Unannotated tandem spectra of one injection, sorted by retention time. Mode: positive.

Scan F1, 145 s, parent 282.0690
79.0306 7
122.0143 11
128.0384 8
135.1074 10
155.0504 10
156.0298 7
157.0073 6
167.0605 8
169.0411 5
179.0607 6
181.0882 11
182.0471 100
182.8958 6
183.0534 27
183.1379 5
193.0757 6
194.0495 8
195.0559 5
209.0735 5
209.1598 5
210.0441 48
210.0831 43
211.0486 9
211.0855 10
211.1137 8
212.0969 5
218.2179 7
220.0658 6
220.9574 7
222.0432 14
238.0744 58
239.0800 15

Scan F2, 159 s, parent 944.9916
233.0725 47
339.7817 43
459.7940 59
471.0128 94
523.8344 46
585.6135 36
586.7445 40
624.5668 71
626.7646 41
631.6113 70
634.6175 76
639.7156 64
651.9258 64
666.5898 46
681.9384 100
698.8065 50
707.8902 87
720.3260 53
735.7197 76
743.0710 36
783.7729 40
785.5325 37
839.8722 83
942.3055 76
943.1356 51
944.9865 46

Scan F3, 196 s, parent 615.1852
92.9012 5
107.9788 3
109.1077 5
169.9016 3
178.0723 4
213.1142 4
236.0195 4
254.1610 3
257.9593 3
279.0876 4
295.0482 5
301.0660 14
302.0672 3
335.2090 4
337.0988 100
337.1592 5
337.7361 3
338.1013 25
339.0984 4
340.3130 3
341.1129 4
343.1242 3
351.3926 3
353.0528 3
356.0924 3
371.0643 4
408.1101 3
411.1357 4
416.0153 5
476.1257 5
486.0145 3
499.0555 3
581.1907 4
597.1667 5
598.1484 4
608.9070 4

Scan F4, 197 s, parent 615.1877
173.9711 4
191.0673 5
226.0188 9
230.1259 4
233.1333 5
240.8670 4
246.1064 5
251.1342 4
257.0250 5
267.1138 4
281.0209 4
289.0355 4
291.7049 3
301.0636 33
302.0625 5
316.9819 4
320.9797 3
323.0425 4
333.9259 5
335.2131 3
337.0172 4
337.0518 4
337.0992 100
337.1645 9
338.1013 32
338.1532 9
339.2874 4
364.8834 6
392.0119 4
476.7903 3
513.9540 4
550.0012 6
557.0446 4
598.1299 3
599.1318 5
600.3051 4

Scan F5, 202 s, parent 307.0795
51.9828 7
65.9989 8
76.8801 4
84.9770 6
91.0403 14
104.0384 7
107.0677 4
114.9321 9
136.9974 8
151.8513 4
154.0519 9
167.0606 9
181.0802 7
182.0473 70
191.0507 8
194.0521 7
195.0560 5
198.0382 10
209.0765 7
210.0449 100
210.0798 50
211.0849 6
213.1145 6
222.0463 11
223.0784 8
228.0642 9
236.0568 10
238.0763 74
245.0626 10
254.0692 9
282.0695 72

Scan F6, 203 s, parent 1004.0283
182.0847 10
292.9383 10
293.0055 100
294.0013 10
294.9951 14
295.0380 11
311.0106 14
314.9888 35
330.9569 13
401.7338 9
418.1306 9
478.0059 9
478.9887 14
480.0508 9
482.0478 13
485.0115 9
566.0455 10
592.2463 10
607.0034 9
616.9489 9
617.9517 9
618.9799 12
620.0016 10
630.1330 9
660.9915 10
675.0125 9
696.8683 9
699.9205 15
712.9738 11
742.0143 11
830.0492 10
895.9927 9
906.9449 11
910.9604 19
916.8377 9
918.8975 9

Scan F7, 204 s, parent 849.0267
155.9975 18
234.1207 13
271.0237 26
272.0226 15
287.0716 16
293.0067 77
293.2720 16
294.0015 20
294.9917 18
301.0598 13
305.1627 15
307.0200 13
307.1558 16
308.9843 100
309.9841 16
310.9720 26
311.0135 13
311.2247 17
313.0264 14
314.9895 29
316.9781 17
435.9962 15
525.9659 14
563.0330 13
578.9998 18
579.9889 18
581.0080 13
586.8955 19
589.0918 14
597.0099 29
597.0907 13
598.0063 14
621.9711 14
637.0584 15
748.9240 12
808.0201 23

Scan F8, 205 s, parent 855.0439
86.9478 7
152.0426 6
176.0198 9
216.0793 9
218.7497 6
272.2721 9
293.0060 22
308.9870 10
310.9714 8
314.1356 7
314.7878 6
314.9891 100
315.1124 9
315.9866 12
316.9906 16
351.1621 7
563.0334 6
566.1604 6
582.9902 7
585.9988 10
599.9984 6
601.0087 7
602.1184 8
610.9897 8
619.2133 6
620.1981 7
620.9706 7
622.8991 7
622.9735 6
634.9936 9
638.0078 7
717.9064 8
768.3342 7
770.8103 7
815.0050 7
841.0831 10

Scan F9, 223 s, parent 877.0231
56.9435 4
59.9642 4
96.9400 4
140.9606 4
172.0854 3
284.9400 3
304.2985 4
305.2529 3
306.0975 3
306.9947 100
308.0001 11
308.9492 4
308.9933 44
309.1624 5
309.9956 6
310.9922 5
325.0174 5
326.9973 4
330.9715 8
332.9637 3
337.0972 3
466.9659 3
502.9670 4
510.9160 4
565.9470 3
612.9856 3
628.9660 3
644.0367 3
644.9299 3
653.8965 5
681.7903 4
697.1047 4
727.9057 3
872.4728 5

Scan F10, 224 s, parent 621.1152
147.1645 8
155.9949 11
232.0173 7
233.1270 12
270.9317 10
306.9942 30
328.9789 26
337.0204 8
337.0994 100
337.1563 9
338.1045 38
339.1057 11
341.1460 9
343.9680 9
355.1028 13
376.0207 11
382.9720 8
384.0972 10
396.9310 9
400.9174 7
409.9274 9
415.9675 13
440.9411 15
442.8843 10
463.1288 11
464.9788 10
467.8940 10
478.9740 11
488.8893 8
495.0136 9
511.0192 10
518.8367 12
540.0059 12
561.0626 9
565.0911 8
565.7812 12

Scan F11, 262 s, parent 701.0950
146.0788 3
177.0976 4
292.2786 3
333.0572 51
333.1190 5
334.0565 8
335.0519 3
355.0399 100
356.0399 18
357.0414 8
371.0185 4
373.0470 3
681.0822 5

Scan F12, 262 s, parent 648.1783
333.0570 100
334.0600 58
335.0558 66
336.0569 16
337.0989 27
338.1056 8

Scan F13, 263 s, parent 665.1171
146.0668 9
156.0025 10
183.0034 7
195.0864 8
250.1772 6
311.0718 11
332.2966 9
333.0553 27
334.0609 11
337.0352 11
349.0267 11
351.0393 9
353.0867 7
353.1502 10
353.1860 13
353.2884 9
355.0425 100
355.2389 7
355.2791 8
356.0352 19
356.2765 7
357.0406 8
357.1137 9
357.2151 11
359.1414 14
385.0422 15
388.0503 9
445.0040 7
501.0295 7
510.1076 11
617.3442 6
645.1088 15
646.0917 11
647.1381 12
659.1072 10
662.2547 9

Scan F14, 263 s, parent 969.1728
195.1031 10
297.2241 12
311.0716 9
312.0775 12
333.0565 61
335.0715 9
336.0603 14
348.2213 11
355.0431 29
357.0348 11
357.2302 11
385.0440 12
504.1269 15
566.9690 11
655.0256 9
656.1301 10
658.7989 9
659.0980 100
659.2552 11
660.1063 18
661.0779 11
662.0972 9
663.0018 10
663.1411 9
664.9380 9
665.1072 13
677.0389 8
680.9654 9
681.0847 33
682.0863 10
687.1108 9
700.1365 9
754.0355 10
779.3102 10
797.0292 11
959.2904 11

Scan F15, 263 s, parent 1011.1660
106.9607 4
120.0653 4
232.7994 3
305.7950 3
311.0634 3
332.8585 3
333.0572 45
335.0543 5
354.8857 3
354.9981 3
355.0402 100
355.7963 4
356.0455 21
356.0955 4
357.0394 8
385.0447 4
391.0161 12
392.0310 4
393.0146 5
452.9863 3
659.1018 11
660.1089 6
661.0967 14
663.1083 3
663.1503 3
665.1171 15
665.1758 3
666.1282 3
667.1099 5
677.1113 4
681.0729 6
681.1028 5
687.1058 5
757.0845 3
793.0552 4
899.0363 4

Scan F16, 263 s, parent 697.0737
133.0768 6
195.0476 13
197.8563 6
259.7891 6
288.9406 8
299.0995 10
333.0570 29
334.0655 8
335.0528 16
337.1046 6
338.0908 5
339.1919 7
354.6648 5
355.0401 100
367.0296 11
383.1162 6
383.1668 5
384.9667 6
385.0448 27
385.1403 27
386.0439 10
386.1416 9
402.9981 6
403.0522 9
426.0581 6
439.0565 7
465.0005 7
477.0486 7
582.0493 7
587.0526 7
659.1011 26
660.0954 7
661.1039 11
661.5387 8
663.1499 8
681.0680 6

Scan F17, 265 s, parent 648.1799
108.0327 11
117.0326 11
159.0668 10
164.9230 10
178.1043 8
248.3005 8
299.9105 8
318.2005 7
318.7185 7
328.1748 9
333.0579 100
334.0571 27
334.2638 9
335.0523 20
337.0977 82
338.1041 21
339.1143 12
340.2144 8
355.0448 9
360.7937 9
380.1882 7
385.0607 7
387.0487 8
404.2524 7
412.3060 8
427.1136 10
443.9104 9
477.1463 11
478.9240 10
496.9977 8
510.8895 9
510.9973 9
515.1760 7
516.9327 9
529.2675 9
614.2172 8

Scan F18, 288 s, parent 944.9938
134.0740 51
134.9895 34
136.0634 100
172.0176 40
179.9956 29
180.0543 34
211.0414 46
213.1550 47
261.0691 40
304.0662 42
399.0648 24
424.9221 37
428.9475 51
459.2782 31
505.0333 32
512.9716 27
521.9932 28
532.6109 34
567.1014 25
574.8489 42
600.1924 27
606.1292 27
613.9161 40
648.6509 24
684.9811 35
736.3774 31
737.9696 27
739.6068 37
741.7925 33
771.7425 28
796.6531 31
807.8126 31
818.8904 38
830.9718 46
850.8477 30
928.4070 27

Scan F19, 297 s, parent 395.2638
98.1062 7
106.0578 15
116.0388 17
118.0689 100
119.0695 14
176.0499 13
178.0723 11
179.0685 8
191.0780 11
196.0204 13
202.9246 11
226.8860 8
227.1901 9
241.8890 16
278.1960 10
288.1806 7
289.0655 10
313.1985 9
319.0589 11
326.9763 8
329.0212 5
357.1999 7
370.0081 10

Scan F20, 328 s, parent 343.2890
53.9599 9
78.0913 9
79.9312 12
95.0649 14
105.0125 14
128.0542 10
140.0557 27
163.0608 10
167.0323 18
171.0881 9
174.0208 12
177.0525 11
183.1608 13
185.1018 10
196.1069 12
205.0885 10
210.0809 9
210.1097 10
211.0869 14
212.0999 13
223.9968 12
226.9282 12
227.1169 7
239.2344 7
240.2224 100
241.2310 36
242.2326 7
243.2051 7
284.0884 9
286.0150 10
289.0421 9
294.2432 6
298.1017 36
299.1128 10
299.7969 6
326.0103 7

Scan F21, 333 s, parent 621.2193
130.0531 11
133.0426 7
140.9585 11
176.0489 11
196.8512 8
206.9635 9
224.8667 9
228.8551 7
229.1198 14
237.8744 8
240.1303 9
256.8021 7
274.9225 13
279.0848 9
306.0771 7
311.0427 9
322.1001 100
323.1028 44
329.9529 7
343.1028 8
368.8473 9
373.9580 8
374.7773 8
382.7471 14
393.9725 11
405.8730 8
412.8352 10
413.2797 7
468.6692 8
477.9850 10
485.8971 9
502.9142 7
505.0340 12
520.0383 13
522.1893 9
558.0260 10

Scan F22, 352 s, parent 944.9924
132.9942 95
134.9849 69
162.0442 80
167.0271 73
168.0281 74
213.1521 43
255.0811 56
294.1407 58
320.9545 59
340.8304 55
345.0161 82
399.2435 58
411.1480 50
456.8531 50
458.1882 50
468.1049 44
502.0801 73
508.2460 59
533.9330 43
551.6756 52
580.6400 59
602.0104 66
623.0919 53
628.9660 52
676.8681 61
686.9127 44
697.0364 81
725.4032 56
763.8217 59
809.5820 50
819.7212 56
837.9489 51
847.4532 75
851.3755 44
888.1853 61
944.9984 100

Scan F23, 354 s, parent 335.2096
100.9366 35
105.0164 47
106.0225 73
126.0148 45
134.0003 52
134.0578 37
137.1206 45
151.0975 57
164.9803 38
184.1022 72
269.0957 67
275.1230 47
296.1281 31
308.0780 100
309.0887 39
309.1342 42
310.0856 98
318.2710 46
333.2029 47

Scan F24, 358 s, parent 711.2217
268.0898 7
314.1277 6
336.1147 36
337.1177 11
398.0878 31
399.0872 13
416.0977 100
417.1019 25
418.1022 10
434.1122 4

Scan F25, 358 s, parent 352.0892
127.0505 15
143.0765 10
184.0980 24
212.0961 18
240.0601 12
240.0870 14
256.0506 9
258.0833 18
268.0889 100
269.0927 26
269.1190 12
276.0861 15
277.0790 11
280.0453 22
280.9908 13
286.1050 16
287.1088 10
289.0861 10
294.0919 22
295.1037 22
299.0746 10
301.1270 17
310.0682 10
311.0741 13
314.0826 26
316.0789 25
320.1041 11
328.0920 13
334.0911 57
335.0566 10
336.1086 14
337.1303 10
337.3055 10
342.1046 13
346.0922 12
349.1755 11

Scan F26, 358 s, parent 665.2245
104.0019 6
116.0603 5
138.0396 4
182.1010 4
249.1282 4
266.9189 3
268.0796 4
281.1808 5
310.0091 3
336.1131 18
337.1226 3
337.1887 4
342.1164 5
347.2798 5
348.0805 4
349.1681 3
352.0902 100
352.1522 7
353.0935 15
353.1504 3
354.0921 6
355.0882 4
355.2867 4
407.0631 3
435.9881 3
436.0753 4
496.9844 4
505.8918 3
513.8683 3
593.0116 5

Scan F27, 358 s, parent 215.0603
84.9757 14
91.0326 19
92.0389 20
95.0310 14
98.9666 21
110.0777 13
111.1274 25
121.0324 10
133.9981 14
145.0618 23
157.0048 13
157.0446 16
158.0704 20
162.0797 23
167.8684 16
174.0916 27
181.0694 20
182.0848 13
184.1010 100
185.1036 36
196.0985 14
199.0858 22
212.0951 35
213.0970 17

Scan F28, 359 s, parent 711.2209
172.0176 5
176.2069 4
191.1798 5
241.0303 5
254.8272 5
268.0912 5
269.0927 5
314.1307 9
328.0738 4
331.2067 6
336.1136 47
337.1127 23
337.1848 5
338.1217 7
338.8844 5
346.0988 6
394.9573 5
397.3075 5
398.0825 41
398.1346 10
399.0916 10
399.2555 4
400.1259 5
401.0926 5
402.0887 5
409.9638 5
413.2064 5
415.0713 6
416.0974 100
416.1521 7
417.1003 34
418.1046 6
422.1157 5
434.1146 5
439.1123 5
607.0790 5

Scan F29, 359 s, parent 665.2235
129.0889 12
144.0459 8
176.0539 9
176.8700 8
269.0862 9
280.0185 12
289.8571 8
291.3075 10
301.8655 7
313.9767 8
329.1621 8
334.8745 9
336.1139 57
337.1136 19
338.1090 8
340.2325 11
352.0890 100
353.0885 19
354.0842 9
355.0954 8
355.2303 10
377.0200 9
385.0135 9
389.9048 8
418.9726 8
426.9161 8
439.2273 8
477.5194 8
486.8522 8
509.9505 9
530.8874 8
563.8823 8
568.9113 7
608.3336 7
609.0006 8
642.0858 9

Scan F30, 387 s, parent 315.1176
77.0180 11
105.0142 9
106.1358 5
122.9231 9
149.0460 20
150.9537 12
160.0413 6
177.1506 11
184.1034 29
200.0832 9
208.9991 8
210.9234 8
211.1429 14
212.0979 22
212.1957 8
213.0944 6
216.2109 10
225.0367 15
226.0368 9
240.1334 11
266.9808 13
268.0899 100
268.9659 8
269.0920 26
283.0208 5
286.0987 20

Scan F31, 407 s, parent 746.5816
114.0748 16
134.9851 25
163.9990 12
168.0592 9
175.8273 9
184.0613 100
184.0917 11
185.1128 12
186.0715 11
186.1122 11
197.1190 11
227.9357 12
239.1239 9
300.9168 11
318.0021 10
332.7936 13
337.0173 9
337.0976 13
352.1985 11
412.9604 11
419.8728 11
434.9968 9
463.1981 9
472.9134 10
484.1676 13
490.0688 13
520.5142 11
544.8432 11
575.4884 9
599.8426 9
605.5461 26
605.6699 9
606.5479 16
630.2138 13
640.8882 16
644.0072 10

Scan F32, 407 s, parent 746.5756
81.0479 14
86.0748 16
134.9883 14
152.0107 11
160.9908 18
164.9142 10
168.0514 18
180.9332 11
182.8825 12
183.8436 11
184.0628 100
184.0917 14
241.1293 13
247.0085 13
247.2304 12
248.2504 14
283.2515 12
284.1891 10
300.1688 10
305.0796 18
310.1736 11
328.9496 10
330.2742 15
340.0311 10
341.2896 14
349.0344 12
389.1635 9
450.9875 10
462.1802 12
466.8803 14
492.8539 14
546.3243 12
601.1089 12
605.5433 22
606.5526 22
607.5410 10

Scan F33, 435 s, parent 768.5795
68.9156 13
94.9186 11
104.0952 10
132.9737 12
134.9896 12
136.0612 9
136.8671 10
184.0630 100
234.0083 10
263.1323 13
302.0073 12
327.1384 17
338.2043 10
351.6986 9
356.9185 14
369.0609 11
390.9026 13
402.0012 12
434.0890 9
437.9869 9
461.2702 11
471.8243 9
508.2149 10
509.9373 10
550.1735 11
550.9525 8
564.5294 12
566.0324 9
571.9503 11
587.0818 9
590.1492 9
604.5107 13
698.4809 8
708.4459 14
709.5237 9
766.5748 12

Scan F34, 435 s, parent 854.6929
133.0815 11
134.9896 9
146.9693 13
167.9664 10
168.0488 12
179.1672 9
184.0617 100
189.0555 9
190.2437 13
274.9882 11
283.0172 11
293.9636 10
300.2445 9
303.1139 8
330.1476 9
342.8117 9
344.0163 9
395.3013 10
403.9966 12
421.8219 13
439.2359 9
440.2906 14
446.7589 9
464.0196 9
488.9425 10
496.8691 10
515.0947 11
567.8169 9
578.5148 12
580.0801 8
593.9365 9
594.0382 8
772.5218 10
792.5910 12
809.0027 15
811.0538 9

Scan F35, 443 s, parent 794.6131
98.9669 10
111.0981 7
124.9860 7
134.9919 8
149.1174 7
168.0566 12
184.0612 100
185.0650 8
187.1387 8
265.2488 7
266.2632 8
274.0265 8
283.1143 7
315.1722 8
339.2763 8
341.2926 7
353.3073 9
357.9785 7
364.0104 7
444.9791 7
463.9340 7
464.3494 7
515.2933 9
585.5319 8
605.5582 27
606.5530 16
607.5562 8
624.5621 7
678.0173 8
681.4742 8
702.1055 7
709.5204 9
734.5181 7
781.1208 8
792.5743 7
794.6108 9

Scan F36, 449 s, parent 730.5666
77.0179 12
91.0346 11
95.0686 18
134.9896 12
153.1403 14
167.0272 14
183.0331 11
183.2025 13
184.0592 100
200.1364 14
204.0535 11
221.0579 11
228.0556 11
244.8946 12
260.8091 12
266.2437 11
270.0230 14
279.2274 12
299.0779 11
307.2871 31
308.9005 13
314.9464 16
337.2672 32
339.2853 29
339.3495 14
340.2889 13
344.9535 12
370.9805 17
375.2043 13
509.1161 11
537.6559 13
581.9056 11
589.5557 18
590.5707 26
591.5563 12
641.1495 12

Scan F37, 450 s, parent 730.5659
124.9851 15
134.9864 22
151.1416 14
184.0629 100
194.9948 11
208.8809 9
246.0499 12
263.1902 19
265.2414 11
270.1699 10
294.3419 11
299.9516 12
300.9371 12
312.0493 12
335.9193 12
337.2685 18
339.2859 19
340.2863 10
349.0257 11
361.2580 13
371.1794 12
372.0569 11
379.1342 11
389.4142 11
392.2810 16
408.0015 10
423.2968 10
435.8383 12
499.8998 10
501.3409 10
557.3397 10
587.5279 11
589.4342 14
589.5550 16
601.9518 14
627.9194 12

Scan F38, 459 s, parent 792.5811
95.0678 9
97.0868 6
109.0829 7
111.1023 6
121.0892 6
124.9837 6
134.9877 12
163.9886 9
165.1261 6
175.0214 7
184.0623 100
185.0653 15
185.0855 7
242.0345 6
268.2618 8
298.9953 6
310.8741 7
327.0124 6
330.9173 6
339.2830 17
352.2813 9
441.9271 6
448.0032 8
506.7951 6
509.0620 6
525.2093 7
576.7666 7
604.5364 12
605.5472 30
606.4915 6
606.5549 34
608.5690 9
615.4935 7
788.6310 13
789.6192 10
790.6007 10

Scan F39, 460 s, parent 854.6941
146.9693 11
176.0565 13
184.0627 100
185.0663 13
203.0408 17
270.9711 15
273.9703 10
283.0104 13
317.0665 10
359.0171 14
385.8057 12
394.9928 10
401.1803 15
408.0179 14
413.0528 15
418.0534 12
430.7486 13
437.2755 13
439.2273 15
519.4211 10
520.1554 13
559.9756 14
577.5162 22
596.0697 11
609.9723 12
620.0934 10
653.4238 16
659.2092 11
712.8067 11
725.5317 11
749.5060 13
758.9781 12
764.5196 11
786.5634 11
793.5310 19
854.7015 10

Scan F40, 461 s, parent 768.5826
81.0479 8
86.0822 11
109.0829 11
120.9519 12
163.9926 10
180.0490 9
184.0630 100
185.0676 15
185.0937 10
194.9921 10
200.9754 11
204.0876 10
253.2557 8
266.0847 12
282.8634 8
310.9127 9
320.1432 10
325.2032 8
335.9669 11
337.0901 8
337.2325 11
359.2584 8
400.2334 11
415.2052 8
439.6776 9
441.0083 9
454.0236 9
475.2678 9
494.9168 10
503.2838 9
513.0619 9
518.7692 9
606.1001 9
707.5175 13
708.0807 8
713.2158 9

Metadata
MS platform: maXis
Study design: Cross-sectional and some longitudinal sputum samples from adult patients were profiled by untargeted LC-MS/MS to relate sputum metabolome to disease severity and microbiome. Samples were extracted with ethyl acetate/methanol and with ethanol.
Method: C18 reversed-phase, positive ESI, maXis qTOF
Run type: pooled QC
Project: Cross Sectional CF Sputum Samples
